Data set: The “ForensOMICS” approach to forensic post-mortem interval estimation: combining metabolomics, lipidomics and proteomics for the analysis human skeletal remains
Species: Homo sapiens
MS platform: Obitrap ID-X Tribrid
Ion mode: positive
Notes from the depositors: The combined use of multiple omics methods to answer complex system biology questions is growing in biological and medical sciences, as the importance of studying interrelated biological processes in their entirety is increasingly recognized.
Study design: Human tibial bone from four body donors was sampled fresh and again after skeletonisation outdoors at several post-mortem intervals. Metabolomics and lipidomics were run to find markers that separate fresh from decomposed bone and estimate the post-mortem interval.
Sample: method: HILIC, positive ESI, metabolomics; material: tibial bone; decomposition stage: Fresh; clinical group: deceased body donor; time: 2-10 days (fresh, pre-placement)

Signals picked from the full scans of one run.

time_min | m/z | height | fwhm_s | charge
5.98 | 202.1067 | 1.5e5 | 6 | -
5.98 | 800.5592 | 1.3e5 | 6 | -
5.98 | 498.2664 | 8.3e4 | 11 | -
5.98 | 680.8051 | 5.6e4 | 5 | -
6.00 | 563.7362 | 1.6e5 | 6 | -
6.00 | 364.1497 | 1.3e5 | 8 | -
6.00 | 439.2293 | 1.3e5 | 8 | -
6.00 | 231.1444 | 1.1e5 | 6 | -
6.00 | 176.1024 | 8.3e4 | 5 | -
6.00 | 572.9324 | 7.8e4 | 5 | -
6.00 | 130.0494 | 7.6e4 | 8 | -
6.00 | 451.1791 | 5.5e4 | 6 | -
6.01 | 461.2113 | 8.4e4 | 8 | -
6.01 | 156.1014 | 7.3e4 | 12 | -
6.02 | 292.1260 | 8.4e4 | 8 | -
6.03 | 171.1123 | 8.3e4 | 7 | -
6.04 | 270.1440 | 1.0e5 | 11 | -
6.05 | 283.1743 | 2.8e5 | 65 | -
6.05 | 239.1482 | 2.8e5 | 103 | -
6.05 | 548.3920 | 2.1e5 | 61 | -
6.05 | 272.1233 | 1.9e5 | 10 | -
6.05 | 876.6593 | 1.5e5 | 41 | -
6.05 | 438.3784 | 1.5e5 | 5 | -
6.05 | 197.0915 | 1.4e5 | 6 | -
6.05 | 286.1389 | 1.4e5 | 7 | -
6.05 | 682.9975 | 1.3e5 | 18 | -
6.05 | 636.7786 | 1.3e5 | 4 | -
6.05 | 568.7333 | 1.2e5 | 28 | -
6.05 | 627.0999 | 1.2e5 | 3 | -
6.05 | 597.7496 | 1.2e5 | 7 | -
6.05 | 294.1052 | 1.1e5 | 9 | -
6.05 | 888.1096 | 9.8e4 | 6 | -
6.05 | 729.5906 | 9.6e4 | 3 | -
6.05 | 713.0083 | 9.5e4 | 5 | -
6.05 | 496.4200 | 8.8e4 | 7 | -
6.05 | 651.1194 | 8.0e4 | 14 | -
6.05 | 801.0603 | 7.9e4 | 4 | -
6.05 | 519.0411 | 7.9e4 | 8 | -
6.05 | 666.4676 | 7.5e4 | 9 | -
6.05 | 178.1221 | 7.4e4 | 11 | -
6.05 | 286.1865 | 7.2e4 | 5 | -
6.05 | 209.0948 | 7.0e4 | 5 | -
6.05 | 583.7432 | 6.7e4 | 13 | -
6.05 | 492.3763 | 6.7e4 | 4 | -
6.05 | 124.0865 | 6.1e4 | 135 | -
6.05 | 261.1299 | 5.7e4 | 4 | -
6.05 | 745.5846 | 5.5e4 | 23 | -
6.09 | 553.7238 | 1.3e5 | 8 | -
6.09 | 464.6333 | 1.1e5 | 11 | -
6.09 | 534.3866 | 1.0e5 | 15 | -
6.09 | 472.2508 | 8.9e4 | 5 | -
6.09 | 524.2818 | 8.9e4 | 9 | -
6.09 | 539.7171 | 8.3e4 | 6 | -
6.09 | 231.1696 | 7.9e4 | 7 | -
6.09 | 779.0470 | 6.7e4 | 19 | -
6.09 | 327.1655 | 6.6e4 | 6 | -
6.09 | 285.1550 | 6.0e4 | 12 | -
6.12 | 379.2485 | 5.6e4 | 28 | -
6.13 | 151.0861 | 3.2e5 | 5 | -
6.13 | 327.2005 | 1.9e5 | 44 | -
6.13 | 558.4160 | 1.5e5 | 5 | -
6.13 | 491.8750 | 1.5e5 | 15 | -
6.13 | 570.4563 | 1.1e5 | 12 | -
6.13 | 252.0948 | 1.1e5 | 9 | -
6.13 | 833.6371 | 8.4e4 | 9 | -
6.13 | 685.5638 | 6.9e4 | 18 | -
6.13 | 624.9555 | 6.4e4 | 5 | -
6.13 | 600.3815 | 6.4e4 | 10 | -
6.13 | 130.1044 | 6.3e4 | 4 | -
6.13 | 666.1299 | 6.1e4 | 9 | -
6.13 | 217.1045 | 5.8e4 | 2 | -
6.13 | 469.8618 | 5.7e4 | 11 | -
6.16 | 384.1876 | 1.6e5 | 7 | 1
6.16 | 131.0940 | 1.6e5 | 7 | -
6.16 | 506.3915 | 1.2e5 | 2 | -
6.16 | 483.8775 | 1.1e5 | 16 | -
6.16 | 844.5848 | 1.1e5 | 4 | -
6.16 | 426.2342 | 1.1e5 | 9 | -
6.16 | 228.1699 | 8.9e4 | 6 | -
6.16 | 211.1071 | 7.9e4 | 13 | -
6.16 | 757.0335 | 6.3e4 | 5 | -
6.20 | 256.1285 | 3.6e5 | 11 | -
6.20 | 126.0545 | 3.5e5 | 25 | -
6.20 | 239.1019 | 2.3e5 | 11 | -
6.20 | 278.1103 | 2.2e5 | 12 | -
6.20 | 196.0687 | 9.9e4 | 5 | -
6.20 | 406.1692 | 8.2e4 | 8 | -
6.21 | 709.4435 | 4.1e5 | 23 | -
6.21 | 748.5352 | 4.0e5 | 33 | -
6.21 | 592.7528 | 2.5e5 | 5 | -
6.21 | 577.7426 | 2.3e5 | 53 | -
6.21 | 821.5687 | 2.2e5 | 4 | -
6.21 | 814.5743 | 2.2e5 | 7 | -
6.21 | 538.3439 | 2.0e5 | 3 | -
6.21 | 523.6687 | 1.9e5 | 4 | -
6.21 | 690.4934 | 1.9e5 | 57 | -
6.21 | 533.3393 | 1.8e5 | 8 | -
6.21 | 534.0510 | 1.8e5 | 18 | -
6.21 | 483.3757 | 1.8e5 | 15 | 1
6.21 | 464.2987 | 1.7e5 | 4 | -
6.21 | 843.5812 | 1.6e5 | 4 | -
6.21 | 865.5944 | 1.5e5 | 4 | -
6.21 | 524.7073 | 1.3e5 | 4 | -
6.21 | 494.3181 | 1.2e5 | 2 | -
6.21 | 593.0872 | 1.2e5 | 5 | -
6.21 | 149.1280 | 1.2e5 | 6 | -
6.21 | 609.3860 | 1.1e5 | 5 | -
6.21 | 508.4560 | 1.1e5 | 35 | -
6.21 | 946.1520 | 1.0e5 | 3 | -
6.21 | 612.7596 | 1.0e5 | 5 | 3
6.21 | 467.8021 | 9.8e4 | 6 | -
6.21 | 722.5080 | 9.7e4 | 4 | -
6.21 | 511.8277 | 8.1e4 | 34 | -
6.21 | 837.0873 | 7.2e4 | 4 | -
6.21 | 445.7893 | 7.1e4 | 14 | -
6.21 | 600.4664 | 6.9e4 | 3 | -
6.21 | 290.1161 | 6.9e4 | 6 | -
6.21 | 627.4347 | 6.3e4 | 9 | -
6.21 | 402.2330 | 5.8e4 | 4 | -
6.21 | 741.4659 | 5.8e4 | 6 | -
6.21 | 637.1132 | 5.7e4 | 9 | -
6.21 | 936.5646 | 5.6e4 | 6 | -
6.23 | 598.4187 | 5.5e4 | 5 | -
6.24 | 813.5711 | 4.1e5 | 33 | -
6.24 | 145.0967 | 3.5e5 | 42 | -
6.24 | 770.5482 | 3.3e5 | 19 | -
6.24 | 508.3244 | 3.2e5 | 39 | -
6.24 | 857.5972 | 2.7e5 | 4 | -
6.24 | 734.5196 | 1.8e5 | 18 | -
6.24 | 879.6098 | 1.8e5 | 25 | 2
6.24 | 477.3091 | 1.8e5 | 17 | -
6.24 | 901.6228 | 1.8e5 | 4 | -
6.24 | 254.1128 | 1.8e5 | 7 | -
6.24 | 511.3262 | 1.7e5 | 25 | -
6.24 | 300.2009 | 1.4e5 | 25 | -
6.24 | 885.5480 | 1.4e5 | 4 | -
6.24 | 565.3600 | 1.4e5 | 6 | -
6.24 | 271.1393 | 1.3e5 | 8 | -
6.24 | 622.3942 | 1.3e5 | 3 | -
6.24 | 393.2094 | 1.2e5 | 9 | -
6.24 | 844.0825 | 1.2e5 | 4 | -
6.24 | 861.6681 | 1.2e5 | 36 | -
6.24 | 305.1563 | 1.2e5 | 5 | -
6.24 | 793.0624 | 1.2e5 | 7 | -
6.24 | 700.5551 | 1.1e5 | 5 | -
6.24 | 552.4820 | 1.0e5 | 20 | -
6.24 | 345.2309 | 9.7e4 | 4 | -
6.24 | 556.4408 | 9.2e4 | 4 | -
6.24 | 437.2351 | 8.6e4 | 17 | -
6.24 | 460.3109 | 8.2e4 | 4 | -
6.24 | 424.3629 | 8.1e4 | 8 | -
6.24 | 194.1283 | 7.9e4 | 4 | -
6.24 | 815.0755 | 7.7e4 | 16 | -
6.24 | 690.9945 | 7.6e4 | 5 | -
6.24 | 408.3679 | 7.3e4 | 5 | -
6.24 | 945.6496 | 6.8e4 | 15 | -
6.24 | 804.4874 | 6.3e4 | 42 | -
6.24 | 481.2612 | 6.3e4 | 11 | -
6.24 | 525.2866 | 6.2e4 | 19 | -
6.24 | 651.4826 | 6.1e4 | 12 | -
6.24 | 950.7236 | 6.0e4 | 3 | -
6.24 | 217.1046 | 6.0e4 | 3 | -
6.24 | 929.5748 | 5.9e4 | 7 | -
6.24 | 651.7882 | 5.7e4 | 6 | -
6.24 | 330.1651 | 5.5e4 | 12 | -
6.28 | 184.1439 | 2.3e5 | 8 | -
6.28 | 258.1441 | 1.4e5 | 5 | -
6.28 | 293.1213 | 1.2e5 | 8 | -
6.28 | 665.7945 | 1.0e5 | 4 | -
6.28 | 187.1548 | 9.6e4 | 8 | -
6.28 | 607.7625 | 9.5e4 | 13 | -
6.28 | 213.1340 | 6.8e4 | 4 | -
6.28 | 197.1392 | 6.6e4 | 6 | -
6.28 | 680.4764 | 7.2e4 | 6 | -
6.31 | 158.0555 | 5.8e4 | 4 | -
6.33 | 190.1181 | 1.1e5 | 5 | -
6.33 | 598.0839 | 6.9e4 | 7 | -
6.34 | 755.5291 | 4.1e5 | 8 | -
6.34 | 621.3912 | 3.8e5 | 22 | -
6.34 | 665.9193 | 2.8e5 | 28 | -
6.34 | 508.6589 | 2.0e5 | 40 | -
6.34 | 493.9837 | 2.0e5 | 15 | -
6.34 | 596.3763 | 1.9e5 | 26 | -
6.34 | 607.4281 | 1.6e5 | 3 | -
6.34 | 563.7360 | 1.3e5 | 4 | -
6.34 | 832.6328 | 1.3e5 | 9 | -
6.34 | 640.7373 | 1.3e5 | 3 | -
6.34 | 555.8538 | 1.2e5 | 3 | -
6.34 | 611.7200 | 1.2e5 | 6 | -
6.34 | 578.4121 | 1.2e5 | 14 | -
6.34 | 923.6355 | 1.2e5 | 4 | -
6.34 | 536.4022 | 9.7e4 | 4 | -
6.34 | 910.1217 | 9.2e4 | 4 | -
6.34 | 533.8408 | 9.0e4 | 16 | -
6.34 | 371.2272 | 9.0e4 | 9 | -
6.34 | 636.4446 | 9.0e4 | 16 | -
6.34 | 196.1439 | 8.9e4 | 6 | -
6.34 | 684.4280 | 8.4e4 | 10 | -
6.34 | 708.5097 | 7.2e4 | 31 | -
6.34 | 600.3814 | 7.1e4 | 8 | -
6.34 | 125.0705 | 6.5e4 | 8 | -
6.34 | 929.5739 | 6.1e4 | 4 | -
6.34 | 641.5375 | 5.9e4 | 10 | -
6.34 | 646.9685 | 5.7e4 | 11 | -
6.35 | 583.3208 | 5.4e4 | 6 | -
6.36 | 173.4598 | 1.4e5 | 5 | -
6.38 | 549.2653 | 2.2e5 | 6 | 1
6.38 | 201.1227 | 6.7e4 | 6 | -
6.39 | 129.1018 | 1.2e5 | 7 | -
6.39 | 413.2138 | 6.3e4 | 5 | -
6.39 | 828.5138 | 6.0e4 | 34 | -
6.40 | 173.4623 | 2.0e5 | 5 | -
6.41 | 643.4044 | 3.8e5 | 29 | 2
6.41 | 599.3782 | 3.2e5 | 21 | 2
6.41 | 797.4954 | 3.0e5 | 16 | 2
6.41 | 577.3652 | 2.7e5 | 11 | 2
6.41 | 160.1075 | 2.2e5 | 5 | -
6.41 | 555.3518 | 2.0e5 | 11 | -
6.41 | 433.2827 | 1.9e5 | 3 | -
6.41 | 553.0192 | 1.5e5 | 22 | -
6.41 | 412.2184 | 1.4e5 | 6 | -
6.41 | 156.1014 | 1.1e5 | 7 | -
6.41 | 192.1377 | 1.1e5 | 76 | -
6.41 | 134.1171 | 1.1e5 | 4 | -
6.41 | 240.1797 | 9.3e4 | 2 | -
6.41 | 102.1274 | 7.5e4 | 37 | -
6.41 | 210.1230 | 6.8e4 | 4 | -
6.41 | 379.2484 | 6.5e4 | 20 | -
6.41 | 569.3041 | 6.5e4 | 8 | -
6.41 | 684.7630 | 6.4e4 | 19 | -
6.41 | 298.1388 | 6.1e4 | 5 | -
6.41 | 629.4686 | 5.8e4 | 4 | -
6.41 | 886.5504 | 5.6e4 | 8 | -
6.41 | 130.1618 | 5.5e4 | 16 | -
6.42 | 564.3573 | 4.0e5 | 16 | -
6.42 | 731.4566 | 4.0e5 | 9 | 2
6.42 | 522.9997 | 4.0e5 | 8 | 3
6.42 | 753.4694 | 3.8e5 | 17 | 2
6.42 | 537.6750 | 3.7e5 | 24 | 3
6.42 | 552.3502 | 3.6e5 | 12 | 1
6.42 | 567.0256 | 3.4e5 | 23 | 3
6.42 | 709.9451 | 3.3e5 | 11 | 2
6.42 | 775.4826 | 3.1e5 | 13 | 2
6.42 | 608.3837 | 3.1e5 | 35 | -
6.42 | 493.6492 | 2.8e5 | 10 | -
6.42 | 836.0852 | 2.7e5 | 43 | 1
6.42 | 581.7010 | 2.5e5 | 26 | 3
6.42 | 478.9738 | 2.4e5 | 15 | 3
6.42 | 863.5335 | 2.4e5 | 2 | 1
6.42 | 611.0516 | 2.3e5 | 5 | 3
6.42 | 652.4097 | 2.3e5 | 21 | 1
6.42 | 621.8928 | 2.0e5 | 17 | -
6.42 | 819.5086 | 2.0e5 | 15 | 2
6.42 | 696.4358 | 1.9e5 | 9 | -
6.42 | 596.7109 | 1.8e5 | 16 | 3
6.42 | 160.1327 | 1.8e5 | 7 | -
6.42 | 445.2873 | 1.6e5 | 3 | -
6.42 | 401.2614 | 1.6e5 | 11 | -
6.42 | 841.5210 | 1.6e5 | 9 | 2
6.42 | 625.7269 | 1.6e5 | 9 | -
6.42 | 721.5049 | 1.5e5 | 10 | 1
6.42 | 423.2745 | 1.4e5 | 11 | 2
6.42 | 489.3133 | 1.4e5 | 12 | -
6.42 | 740.4619 | 1.4e5 | 7 | -
6.42 | 467.3002 | 1.2e5 | 27 | -
6.42 | 482.4042 | 1.2e5 | 8 | -
6.42 | 864.0364 | 1.2e5 | 4 | 2
6.42 | 905.6934 | 1.2e5 | 5 | -
6.42 | 554.0576 | 1.1e5 | 6 | -
6.42 | 508.9931 | 1.1e5 | 9 | -
6.42 | 655.0777 | 1.1e5 | 5 | 3
6.42 | 886.0485 | 1.1e5 | 5 | -
6.42 | 907.5609 | 1.0e5 | 5 | 2
6.42 | 670.0875 | 1.0e5 | 3 | -
6.42 | 866.0957 | 1.0e5 | 8 | -
6.42 | 622.4392 | 9.4e4 | 8 | -
6.42 | 640.4024 | 9.3e4 | 7 | -
6.42 | 641.0715 | 8.5e4 | 5 | -
6.42 | 887.6079 | 8.0e4 | 5 | -
6.42 | 568.4767 | 7.9e4 | 5 | -
6.42 | 464.4299 | 7.5e4 | 5 | -
6.42 | 735.0213 | 7.1e4 | 9 | -
6.42 | 673.4950 | 7.0e4 | 8 | -
6.42 | 924.6399 | 6.5e4 | 22 | -
6.42 | 945.6503 | 6.5e4 | 2 | -
6.42 | 695.5084 | 6.5e4 | 9 | -
6.42 | 422.3835 | 6.5e4 | 5 | -
6.42 | 951.5872 | 6.3e4 | 9 | -
6.42 | 434.2002 | 6.1e4 | 6 | -
6.42 | 844.5840 | 6.1e4 | 15 | -
6.42 | 930.5757 | 5.8e4 | 3 | -
6.43 | 538.6779 | 6.8e4 | 5 | -
6.44 | 114.0909 | 7.2e4 | 22 | -
6.46 | 199.1182 | 1.7e5 | 5 | -
6.46 | 712.3281 | 1.1e5 | 6 | 1
6.46 | 350.1428 | 8.9e4 | 8 | -
6.46 | 354.1764 | 8.2e4 | 6 | -
6.47 | 552.6848 | 2.4e5 | 25 | -
6.47 | 311.1340 | 1.1e5 | 6 | -
6.47 | 494.3181 | 8.9e4 | 19 | -
6.47 | 908.5611 | 6.0e4 | 5 | -
6.47 | 394.1694 | 5.8e4 | 5 | -
6.47 | 655.7476 | 5.8e4 | 5 | -
6.49 | 254.1127 | 6.1e4 | 8 | -
6.50 | 328.1605 | 1.3e5 | 8 | -
6.50 | 143.0810 | 5.4e4 | 7 | -
6.51 | 626.3958 | 8.6e4 | 14 | -
6.51 | 930.0750 | 7.5e4 | 9 | -
6.52 | 134.0708 | 9.4e4 | 6 | -
6.52 | 538.2859 | 6.2e4 | 6 | -
6.53 | 515.2100 | 2.1e5 | 7 | 1
6.55 | 168.1126 | 1.8e5 | 6 | -
6.56 | 626.0615 | 1.2e5 | 20 | -
6.56 | 440.2131 | 7.3e4 | 6 | -
6.56 | 152.0925 | 5.9e4 | 5 | -
6.57 | 229.1539 | 3.1e5 | 7 | 1
6.57 | 173.4623 | 2.2e5 | 2 | -
6.57 | 524.0026 | 1.0e5 | 4 | -
6.57 | 149.0228 | 6.3e4 | 4 | -
6.57 | 519.0408 | 6.0e4 | 3 | -
6.57 | 240.1011 | 5.9e4 | 7 | -
6.60 | 156.0763 | 9.8e4 | 6 | -
6.60 | 393.2094 | 6.6e4 | 6 | -
6.60 | 583.7427 | 5.9e4 | 3 | -
6.61 | 386.2031 | 8.8e4 | 6 | -
6.62 | 341.1813 | 6.5e4 | 9 | -
6.62 | 392.7483 | 5.9e4 | 5 | -
6.65 | 134.1172 | 1.2e5 | 5 | -
6.65 | 128.0815 | 7.6e4 | 6 | -
6.65 | 669.7533 | 7.2e4 | 9 | -
6.66 | 171.0760 | 9.3e4 | 6 | -
6.67 | 199.0708 | 4.0e5 | 6 | 1
6.67 | 198.0868 | 9.9e4 | 5 | -
6.67 | 189.1229 | 8.2e4 | 6 | -
6.67 | 142.0495 | 5.7e4 | 6 | -
6.68 | 314.1815 | 2.2e5 | 6 | -
6.68 | 261.1551 | 2.0e5 | 6 | -
6.68 | 114.0546 | 6.3e4 | 6 | -
6.69 | 140.0814 | 8.8e4 | 5 | -
6.73 | 412.7829 | 7.2e4 | 20 | -
6.73 | 393.2094 | 6.8e4 | 2 | -
6.73 | 511.2500 | 5.6e4 | 5 | -
6.74 | 428.2133 | 1.2e5 | 9 | -
6.74 | 343.1607 | 5.7e4 | 17 | -
6.75 | 118.0971 | 1.1e5 | 6 | -
6.75 | 127.0975 | 1.1e5 | 5 | -
6.75 | 344.1448 | 6.6e4 | 10 | -
6.75 | 120.1015 | 5.6e4 | 11 | -
6.76 | 245.1602 | 1.4e5 | 5 | -
6.76 | 179.1174 | 8.1e4 | 6 | -
6.77 | 398.2031 | 1.0e5 | 6 | -
6.78 | 571.2473 | 9.1e4 | 4 | -
6.78 | 428.7977 | 8.6e4 | 5 | -
6.78 | 144.1015 | 8.2e4 | 5 | -
6.78 | 493.8171 | 5.6e4 | 12 | -
6.79 | 114.0658 | 3.0e5 | 5 | -
6.79 | 160.1076 | 1.9e5 | 5 | -
6.79 | 469.7993 | 1.9e5 | 22 | -
6.79 | 410.7874 | 1.7e5 | 10 | -
6.79 | 126.0658 | 1.3e5 | 5 | -
6.79 | 201.1593 | 6.0e4 | 6 | -
6.79 | 420.1852 | 5.9e4 | 5 | -
6.80 | 521.7713 | 2.0e5 | 52 | -
6.82 | 512.8210 | 2.5e5 | 30 | -
6.82 | 173.4623 | 2.2e5 | 3 | -
6.82 | 472.7969 | 1.5e5 | 21 | -
6.82 | 112.0866 | 1.4e5 | 5 | -
6.82 | 451.7891 | 1.2e5 | 10 | -
6.82 | 546.1393 | 8.1e4 | 5 | -
6.82 | 468.8150 | 7.9e4 | 5 | -
6.82 | 598.0839 | 6.4e4 | 7 | -
6.82 | 445.7895 | 6.2e4 | 6 | -
6.82 | 451.8138 | 5.8e4 | 9 | -
6.82 | 443.2605 | 5.6e4 | 6 | -
6.83 | 513.2690 | 8.5e4 | 3 | -
6.85 | 475.2178 | 6.6e4 | 6 | -
6.86 | 704.5089 | 3.9e5 | 4 | -
6.86 | 538.2858 | 3.8e5 | 4 | 1
6.86 | 799.5549 | 2.1e5 | 5 | -
6.86 | 151.0862 | 1.7e5 | 6 | -
6.86 | 880.1113 | 1.7e5 | 4 | -
6.86 | 401.2614 | 1.6e5 | 3 | -
6.86 | 521.3345 | 1.4e5 | 5 | -
6.86 | 172.1328 | 1.4e5 | 5 | -
6.86 | 333.2124 | 1.3e5 | 2 | -
6.86 | 269.1125 | 1.3e5 | 4 | -
6.86 | 784.4874 | 1.3e5 | 2 | -
6.86 | 798.4991 | 1.1e5 | 2 | -
6.86 | 416.2849 | 1.1e5 | 6 | -
6.86 | 858.5992 | 1.1e5 | 5 | -
6.86 | 537.1920 | 1.1e5 | 5 | -
6.86 | 673.4946 | 1.0e5 | 2 | -
6.86 | 284.2060 | 9.9e4 | 5 | -
6.86 | 412.2187 | 9.9e4 | 6 | -
6.86 | 924.1367 | 9.9e4 | 2 | -
6.86 | 865.5950 | 9.7e4 | 6 | -
6.86 | 159.1124 | 9.7e4 | 4 | -
6.86 | 139.1226 | 9.2e4 | 5 | -
6.86 | 332.3304 | 8.9e4 | 3 | -
6.86 | 349.1828 | 8.7e4 | 5 | -
